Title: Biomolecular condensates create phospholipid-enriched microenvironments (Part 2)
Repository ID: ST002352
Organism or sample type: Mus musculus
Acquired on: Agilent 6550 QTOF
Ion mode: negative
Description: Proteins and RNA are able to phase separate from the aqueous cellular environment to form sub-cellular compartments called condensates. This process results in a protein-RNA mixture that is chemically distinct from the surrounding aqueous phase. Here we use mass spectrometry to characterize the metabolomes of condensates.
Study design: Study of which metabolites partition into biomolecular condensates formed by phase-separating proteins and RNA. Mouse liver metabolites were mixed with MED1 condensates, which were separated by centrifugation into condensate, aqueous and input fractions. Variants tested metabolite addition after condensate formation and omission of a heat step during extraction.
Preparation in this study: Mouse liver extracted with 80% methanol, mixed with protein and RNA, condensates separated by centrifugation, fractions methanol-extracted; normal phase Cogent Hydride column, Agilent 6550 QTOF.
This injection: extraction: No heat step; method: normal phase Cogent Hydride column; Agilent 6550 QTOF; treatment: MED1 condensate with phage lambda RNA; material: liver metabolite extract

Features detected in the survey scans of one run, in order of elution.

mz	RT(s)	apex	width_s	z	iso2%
215.068	1433	4.1e4	121	-	-
318.942	1433	1.6e4	102	-	-
200.953	1433	1.2e4	25	-	-
300.976	1435	1.5e4	88	-	-
424.913	1436	4.6e4	158	-	-
330.960	1436	2.8e4	158	1	-
464.924	1436	8.5e3	24	-	-
330.920	1437	3.5e4	158	-	-
980.016	1437	8.2e3	50	-	-
526.892	1438	1.0e4	80	-	-
261.110	1438	8.8e3	23	-	-
423.917	1439	3.3e4	152	-	-
527.890	1439	2.3e4	115	-	-
450.908	1439	1.6e4	101	-	-
329.964	1439	1.5e4	94	-	-
197.958	1439	1.4e4	89	-	-
347.936	1439	8.8e3	58	-	-
343.004	1440	1.5e4	92	-	-
449.909	1442	1.5e4	30	-	-
341.003	1442	1.4e4	91	-	-
244.983	1443	1.7e4	109	-	-
631.862	1443	9.5e3	74	-	-
452.944	1443	9.3e3	73	-	-
163.988	1444	8.6e3	24	-	-
345.999	1445	4.0e4	196	-	-
246.995	1445	1.1e4	15	-	-
134.993	1445	1.1e4	75	-	-
289.267	1445	1.1e4	18	-	-
256.978	1447	1.9e4	116	-	-
168.989	1447	1.2e4	24	-	-
360.951	1448	2.1e4	145	-	-
359.955	1448	1.5e4	102	-	-
242.963	1448	1.1e4	26	-	-
270.994	1449	1.3e4	89	-	-
346.936	1452	3.5e4	187	-	-
345.939	1455	2.5e4	151	-	-
68.996	1455	1.8e4	108	-	-
335.048	1457	1.2e4	84	-	-
226.987	1461	2.2e4	138	-	-
119.035	1463	1.5e4	97	-	-
120.977	1467	1.5e4	104	-	-
289.276	1470	2.1e4	13	-	-
289.284	1483	2.3e4	14	-	-
344.940	1493	1.9e4	6	-	-
294.091	1498	3.2e4	105	-	-
262.069	1500	3.1e4	130	-	-
226.988	1509	1.9e4	20	-	-
137.992	1511	2.0e4	215	-	-
167.019	1512	1.7e4	12	-	-
123.012	1523	1.8e4	14	-	-
256.978	1529	1.7e4	52	-	-
226.990	1531	1.6e4	50	-	-
152.007	1535	2.2e4	193	-	-
156.003	1536	1.6e4	11	-	-
120.977	1538	1.5e4	7	-	-
156.003	1549	1.2e4	6	-	-
120.977	1551	1.4e4	25	-	-
167.019	1557	1.9e4	56	-	-
312.969	1560	1.1e4	21	-	-
88.988	1562	9.3e3	15	-	-
311.969	1563	9.8e3	19	-	-
166.982	1564	9.8e3	17	-	-
178.004	1565	2.1e4	49	-	-
193.017	1565	2.0e4	25	-	-
161.021	1565	7.9e3	15	-	-
179.000	1566	4.5e4	63	-	-
163.988	1566	2.4e4	58	-	-
192.020	1567	9.2e3	7	-	-
325.985	1567	7.2e3	13	-	-
164.985	1569	4.7e4	70	-	-
103.004	1570	7.5e3	11	-	-
335.047	1571	3.2e4	56	-	-
210.988	1571	1.2e4	24	-	-
209.992	1571	1.1e4	16	-	-
357.028	1572	1.1e4	15	-	-
298.007	1572	8.5e3	12	-	-
391.005	1572	5.7e3	8	-	-
208.992	1573	3.1e4	35	-	-
627.138	1573	1.8e4	13	-	-
339.019	1573	1.5e4	16	-	-
253.998	1573	1.1e4	17	-	-
206.999	1573	8.1e3	13	-	-
294.017	1573	6.5e3	10	-	-
605.156	1574	3.3e4	12	1	-
252.999	1574	3.1e4	31	-	-
207.995	1574	2.0e4	32	-	-
353.034	1574	1.6e4	15	-	-
254.994	1574	1.1e4	17	-	-
323.003	1574	7.8e3	10	-	-
649.120	1574	7.1e3	8	-	-
299.003	1574	6.6e3	8	-	-
366.013	1574	6.6e3	7	-	-
296.009	1575	3.1e4	25	-	-
297.006	1575	2.9e4	26	-	-
341.011	1575	1.9e4	19	-	-
295.012	1575	1.7e4	23	-	-
251.006	1575	1.2e4	17	-	-
322.005	1575	8.8e3	9	-	-
268.015	1575	8.0e3	15	-	-
312.022	1575	7.5e3	11	-	-
405.094	1575	6.6e3	6	-	-
73.029	1575	5.7e3	17	-	-
321.008	1575	5.3e3	8	-	-
132.014	1575	5.2e3	9	-	-
380.028	1575	5.1e3	5	-	-
171.076	1575	4.7e3	8	-	-
354.032	1576	2.4e4	14	-	-
355.028	1576	1.9e4	15	-	-
133.010	1576	8.4e3	11	-	-
352.036	1576	6.2e3	8	-	-
349.057	1576	5.8e3	5	-	-
384.019	1576	5.5e3	4	-	-
336.022	1576	5.3e3	8	-	-
230.988	1576	5.1e3	7	-	-
307.105	1576	4.1e3	5	-	-
304.053	1577	3.0e4	8	-	-
252.003	1577	2.6e4	28	-	-
309.028	1577	2.1e4	20	-	-
303.056	1577	9.2e3	7	-	-
373.003	1577	8.8e3	5	-	-
288.035	1577	7.4e3	7	-	-
269.010	1577	7.4e3	12	-	-
172.029	1577	6.8e3	8	-	-
665.094	1577	6.6e3	4	-	-
289.031	1577	4.9e3	5	-	-
131.014	1578	4.5e4	12	-	-
148.028	1578	4.2e4	12	-	-
130.017	1578	3.6e4	11	-	-
311.022	1578	3.5e4	18	-	-
223.008	1578	2.4e4	30	-	-
351.023	1578	2.1e4	8	-	-
151.021	1578	1.9e4	11	-	-
265.028	1578	1.8e4	9	-	-
621.130	1578	1.6e4	6	-	-
259.049	1578	1.6e4	8	-	-
238.037	1578	1.5e4	10	-	-
643.112	1578	1.4e4	5	-	-
150.024	1578	1.4e4	9	-	-
239.033	1578	1.4e4	8	-	-
191.036	1578	1.3e4	6	-	-
147.031	1578	1.1e4	11	-	-
277.051	1578	9.0e3	7	-	-
118.037	1578	8.9e3	10	-	-
308.039	1578	7.9e3	6	-	-
277.999	1578	7.7e3	11	-	-
350.051	1578	7.1e3	4	-	-
188.039	1578	5.9e3	4	-	-
278.994	1578	5.8e3	9	-	-
189.036	1578	5.7e3	6	-	-
117.020	1578	5.7e3	5	-	-
161.047	1578	5.1e3	7	-	-
113.989	1578	4.5e3	6	-	-
174.025	1579	4.6e4	10	-	-
310.025	1579	4.1e4	18	-	-
267.015	1579	4.1e4	21	-	-
266.018	1579	3.7e4	20	-	-
193.031	1579	3.5e4	9	-	-
195.027	1579	3.4e4	7	-	-
194.031	1579	3.0e4	8	-	-
233.045	1579	2.5e4	17	1	-
232.048	1579	2.4e4	13	-	-
173.027	1579	2.1e4	11	-	-
237.039	1579	1.7e4	10	-	-
222.011	1579	1.7e4	24	-	-
236.042	1579	1.6e4	6	-	-
177.013	1579	1.2e4	13	-	-
176.021	1579	1.2e4	9	-	-
276.055	1579	1.1e4	8	-	-
388.979	1579	1.1e4	4	-	-
129.021	1579	1.0e4	11	-	-
215.043	1579	9.8e3	7	-	-
659.085	1579	9.7e3	4	-	-
207.046	1579	8.3e3	6	-	-
275.058	1579	6.3e3	5	-	-
177.056	1579	5.3e3	7	-	-
206.050	1579	5.0e3	6	-	-
107.019	1579	4.8e3	6	-	-
189.021	1579	4.4e3	8	-	-
231.051	1580	9.0e3	9	-	-
243.990	1580	3.9e3	14	-	-
228.136	1583	4.0e4	4	-	-
436.978	1583	1.7e4	7	-	-
238.995	1583	9.0e3	14	-	-
646.876	1584	4.2e4	4	-	-
548.899	1584	3.9e4	4	-	-
354.944	1584	2.7e4	4	-	-
452.921	1584	2.5e4	4	-	-
61.017	1584	1.9e4	75	-	-
648.875	1584	1.6e4	4	-	-
698.882	1584	1.2e4	7	-	-
142.976	1584	1.2e4	8	-	-
796.858	1584	1.1e4	5	-	-
336.973	1584	8.2e3	6	-	-
434.949	1584	7.9e3	8	-	-
798.857	1584	6.7e3	4	-	-
115.921	1584	6.1e3	12	-	-
128.996	1584	5.5e3	6	-	-
502.928	1585	2.2e4	11	-	-
980.016	1585	1.6e4	144	-	-
600.905	1585	1.5e4	9	-	-
602.904	1585	6.3e3	7	-	-
504.927	1586	6.6e3	9	-	-
848.865	1586	4.8e3	5	-	-
404.951	1587	3.2e4	15	-	-
164.042	1587	1.9e4	107	-	-
44.997	1587	1.2e4	36	-	-
368.996	1587	1.1e4	16	-	-
107.018	1587	6.1e3	4	-	-
486.955	1587	5.6e3	6	-	-
103.024	1588	2.1e4	114	-	-
164.986	1588	1.2e4	30	-	-
388.979	1588	8.7e3	12	-	-
736.002	1588	5.0e3	5	-	-
440.998	1588	4.2e3	5	-	-
343.001	1588	3.6e3	4	-	-
42.002	1589	2.4e4	145	-	-
162.044	1589	2.0e4	110	-	-
772.953	1589	1.2e4	9	-	-
163.989	1589	7.1e3	11	-	-
178.006	1589	5.6e3	6	-	-
115.040	1589	5.6e3	9	-	-
774.952	1589	5.3e3	6	-	-
147.031	1590	1.5e4	90	-	-
406.950	1590	7.4e3	14	-	-
177.055	1590	7.3e3	11	-	-
201.024	1590	7.2e3	9	-	-
117.056	1590	6.0e3	5	-	-
736.996	1590	5.6e3	6	-	-
756.979	1590	5.4e3	7	-	-
159.066	1590	5.2e3	6	-	-
129.056	1590	4.7e3	4	-	-
734.997	1591	1.5e4	12	-	-
92.996	1591	8.2e3	10	-	-
1065.043	1591	6.3e3	5	-	-
408.992	1591	6.2e3	16	-	-
225.004	1591	6.1e3	6	-	-
328.055	1591	5.1e3	7	-	-
205.053	1591	4.6e3	7	-	-
280.048	1592	1.6e4	86	-	-
719.023	1592	8.0e3	14	-	-
293.014	1592	6.7e3	6	-	-
144.033	1592	5.5e3	7	-	-
697.041	1593	2.6e4	17	-	-
321.057	1593	6.2e3	12	-	-
290.035	1594	8.3e3	8	-	-
1027.087	1594	7.5e3	8	-	-
331.043	1595	2.8e4	152	-	-
176.999	1595	1.2e4	11	-	-
343.055	1595	9.9e3	18	-	-
358.996	1595	8.1e3	27	-	-
269.007	1595	7.2e3	10	-	-
989.130	1596	1.4e4	30	-	-
188.039	1596	7.4e3	19	-	-
352.036	1596	6.3e3	11	-	-
113.989	1596	5.9e3	12	-	-
376.986	1597	7.2e3	27	-	-
201.022	1597	7.2e3	12	-	-
188.023	1597	6.4e3	13	-	-
659.085	1598	4.4e4	48	1	22
189.035	1599	9.5e3	26	-	-
312.020	1599	6.9e3	6	-	-
681.066	1600	1.4e4	28	-	-
171.072	1600	6.9e3	17	-	-
338.020	1600	6.7e3	10	-	-
207.995	1601	1.4e4	71	-	-
153.003	1601	9.1e3	7	-	-
278.996	1601	6.5e3	15	-	-
351.022	1602	2.3e4	62	-	-
222.016	1602	1.1e4	17	-	-
34.968	1602	7.8e3	14	-	-
289.032	1603	1.6e4	93	-	-
281.045	1603	1.4e4	71	-	-
348.059	1603	1.4e4	65	-	-
88.988	1603	9.3e3	20	-	-
207.047	1603	8.4e3	25	-	-
230.988	1605	8.0e3	25	-	-
278.052	1607	8.7e3	24	-	-
192.992	1608	1.1e4	40	-	-
283.264	1608	7.9e3	44	-	-
287.037	1609	1.6e4	96	-	-
322.006	1609	1.1e4	44	-	-
290.036	1609	9.2e3	7	-	-
190.038	1609	8.5e3	34	-	-
357.039	1609	8.4e3	27	-	-
973.157	1610	1.6e4	55	-	-
365.017	1610	8.5e3	21	-	-
351.047	1611	2.0e4	83	-	-
176.999	1612	1.2e4	13	-	-
172.030	1612	1.2e4	43	-	-
212.981	1612	1.1e4	58	-	-
278.047	1612	8.5e3	14	-	-
323.004	1613	1.1e4	37	-	-
253.999	1614	1.0e4	39	-	-
644.114	1614	9.2e3	21	-	-
951.175	1615	3.2e4	101	1	-
209.992	1615	8.5e3	31	-	-
299.003	1615	8.3e3	28	-	-
366.013	1616	1.2e4	44	-	-
403.101	1616	8.7e3	20	-	-
333.038	1618	1.2e4	56	-	-
231.051	1619	1.6e4	108	-	-
279.049	1620	1.3e4	78	-	-
289.269	1620	1.1e4	13	-	-
139.998	1621	1.1e4	51	-	-
320.061	1621	9.1e3	40	-	-
386.086	1621	9.1e3	23	-	-
223.011	1622	1.5e4	88	-	-
196.027	1623	1.1e4	51	-	-
298.006	1623	9.9e3	35	-	-
308.999	1628	1.1e4	50	-	-
87.008	1629	1.1e4	61	-	-
180.991	1629	1.1e4	56	-	-
161.021	1629	1.1e4	47	-	-
210.988	1629	1.1e4	51	-	-
254.994	1630	1.2e4	53	-	-
251.008	1630	1.0e4	6	-	-
235.043	1632	2.2e4	6	-	-
234.026	1632	1.8e4	146	-	-
192.992	1632	1.1e4	6	-	-
197.023	1634	1.2e4	58	-	-
386.087	1634	1.1e4	14	-	-
172.030	1634	1.0e4	6	-	-
332.042	1635	2.2e4	136	-	-
407.091	1636	1.2e4	43	-	-
222.018	1636	1.1e4	38	-	-
189.020	1636	1.0e4	12	-	-
354.032	1637	1.9e4	143	-	-
326.989	1637	1.3e4	78	-	-
339.019	1638	1.6e4	99	-	-
215.067	1638	1.1e4	55	-	-
140.995	1640	1.8e4	123	-	-
294.984	1640	1.2e4	60	-	-
290.035	1640	1.0e4	15	-	-
674.041	1643	1.5e4	71	-	-
295.012	1644	1.5e4	99	-	-
353.034	1645	1.3e4	77	-	-
289.275	1645	1.3e4	5	-	-
153.013	1647	1.3e4	63	-	-
957.183	1648	1.4e4	70	-	-
215.042	1648	1.2e4	64	-	-
275.058	1649	1.6e4	116	-	-
366.013	1650	1.1e4	14	-	-
936.204	1651	1.9e4	123	-	-
190.020	1654	1.3e4	75	-	-
391.008	1655	1.3e4	66	-	-
189.021	1660	1.2e4	7	-	-
120.035	1661	1.6e4	132	-	-
289.267	1665	1.5e4	13	-	-
316.044	1665	1.4e4	89	-	-
142.994	1665	1.4e4	89	-	-
430.094	1668	1.5e4	97	-	-
355.028	1669	1.6e4	117	-	-
276.994	1669	1.6e4	121	-	-
153.013	1669	1.2e4	8	-	-
235.021	1671	1.6e4	6	-	-
235.043	1674	2.4e4	12	-	-
346.000	1674	1.4e4	90	-	-
190.020	1681	1.5e4	9	-	-
223.010	1682	1.4e4	7	-	-
351.048	1684	1.7e4	19	-	-
289.276	1687	1.7e4	25	-	-
235.043	1688	2.4e4	11	-	-
351.044	1697	1.6e4	14	-	-
287.037	1700	1.5e4	14	-	-
289.274	1704	1.9e4	10	-	-
117.020	1706	1.6e4	135	-	-
132.014	1709	1.8e4	139	-	-
289.032	1716	1.5e4	8	-	-
289.279	1720	2.0e4	17	-	-
430.094	1724	1.8e4	28	-	-
